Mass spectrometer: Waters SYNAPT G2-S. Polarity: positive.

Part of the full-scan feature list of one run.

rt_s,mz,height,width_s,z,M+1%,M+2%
468,491.271,2.5e2,1,-,-,-
469,189.057,2.2e2,1,-,-,-
469,333.140,2.7e2,2,-,-,-
471,230.048,2.4e2,4,-,-,-
472,355.123,2.3e2,2,-,-,-
472,148.010,2.3e2,4,-,-,-
472,114.090,2.3e2,1,-,-,-
475,447.245,2.5e2,2,-,-,-
475,365.205,2.2e2,2,-,-,-
476,171.110,3.5e2,1,-,-,-
477,230.048,2.2e2,2,-,-,-
477,447.244,2.1e2,1,-,-,-
477,69.033,2.5e2,3,-,-,-
479,333.142,2.1e2,3,-,-,-
482,421.231,2.8e2,3,-,-,-
485,230.049,2.9e2,1,-,-,-
487,189.054,4.0e2,1,-,-,-
487,491.269,2.4e2,3,-,-,-
488,447.244,3.1e2,1,-,-,-
489,189.055,2.7e2,1,-,-,-
491,447.245,3.0e2,1,-,-,-
491,355.123,2.5e2,1,-,-,-
491,491.271,2.4e2,1,-,-,-
492,69.033,2.1e2,2,-,-,-
492,333.142,2.1e2,2,-,-,-
492,230.047,2.1e2,2,-,-,-
493,171.110,3.5e2,2,1,17,-
494,189.055,2.7e2,5,-,-,-
494,333.141,2.6e2,1,-,-,-
494,230.050,2.1e2,4,-,-,-
495,171.111,2.4e2,2,-,-,-
497,421.228,2.7e2,7,-,-,-
500,447.246,2.8e2,1,-,-,-
500,69.033,2.1e2,2,-,-,-
501,491.268,2.3e2,1,-,-,-
501,447.245,2.1e2,1,-,-,-
504,230.048,2.6e2,1,-,-,-
504,421.229,3.1e2,1,-,-,-
505,171.110,3.2e2,2,-,-,-
505,230.049,2.2e2,1,-,-,-
505,365.201,2.1e2,1,-,-,-
506,189.056,2.9e2,2,-,-,-
510,59.060,2.4e2,3,-,-,-
510,189.054,3.4e2,1,-,-,-
510,447.250,2.2e2,2,-,-,-
511,447.244,3.7e2,6,1,41,-
511,148.011,2.0e2,1,-,-,-
511,447.240,2.5e2,1,-,-,-
512,171.110,2.6e2,3,-,-,-
513,315.130,2.5e2,1,-,-,-
513,333.142,2.1e2,5,-,-,-
513,171.111,3.0e2,3,-,-,-
514,283.169,2.2e2,2,-,-,-
514,171.108,2.3e2,1,-,-,-
514,301.114,2.2e2,2,-,-,-
515,189.054,4.1e2,1,-,-,-
516,447.245,3.2e2,1,-,-,-
516,347.157,2.1e2,2,-,-,-
516,189.056,3.7e2,1,-,-,-
516,315.132,2.2e2,2,-,-,-
518,421.229,3.9e2,5,-,-,-
518,446.261,2.2e2,1,-,-,-
520,355.124,3.2e2,4,-,-,-
520,69.032,2.6e2,1,-,-,-
522,189.056,2.6e2,4,-,-,-
522,333.141,2.4e2,2,-,-,-
523,447.252,2.4e2,3,-,-,-
523,171.112,2.3e2,2,-,-,-
523,421.231,3.8e2,1,-,-,-
524,171.109,2.5e2,1,-,-,-
524,491.271,2.9e2,6,-,-,-
524,230.049,2.5e2,1,-,-,-
524,421.225,2.9e2,1,-,-,-
525,355.125,3.4e2,1,1,12,-
525,421.233,2.5e2,1,-,-,-
525,491.267,2.5e2,3,-,-,-
525,298.103,2.1e2,2,-,-,-
526,446.262,2.6e2,2,-,-,-
526,189.054,3.0e2,6,-,-,-
529,448.249,2.2e2,1,-,-,-
530,447.245,3.0e2,1,-,-,-
530,491.272,2.8e2,1,-,-,-
531,365.203,2.2e2,2,-,-,-
532,189.055,2.4e2,2,-,-,-
532,355.123,2.4e2,5,-,-,-
534,171.111,2.7e2,2,-,-,-
536,171.109,3.8e2,2,-,-,-
536,125.105,2.1e2,1,-,-,-
536,333.140,2.8e2,4,-,-,-
537,421.226,3.8e2,1,-,-,-
537,447.246,3.0e2,2,-,-,-
537,491.268,3.1e2,5,-,-,-
538,446.262,2.3e2,1,-,-,-
538,189.054,2.6e2,3,-,-,-
538,315.129,2.1e2,1,-,-,-
539,230.049,3.6e2,1,-,-,-
539,446.255,2.5e2,1,-,-,-
539,422.231,2.5e2,3,-,-,-
540,170.126,2.2e2,2,-,-,-
540,111.090,2.5e2,3,-,-,-
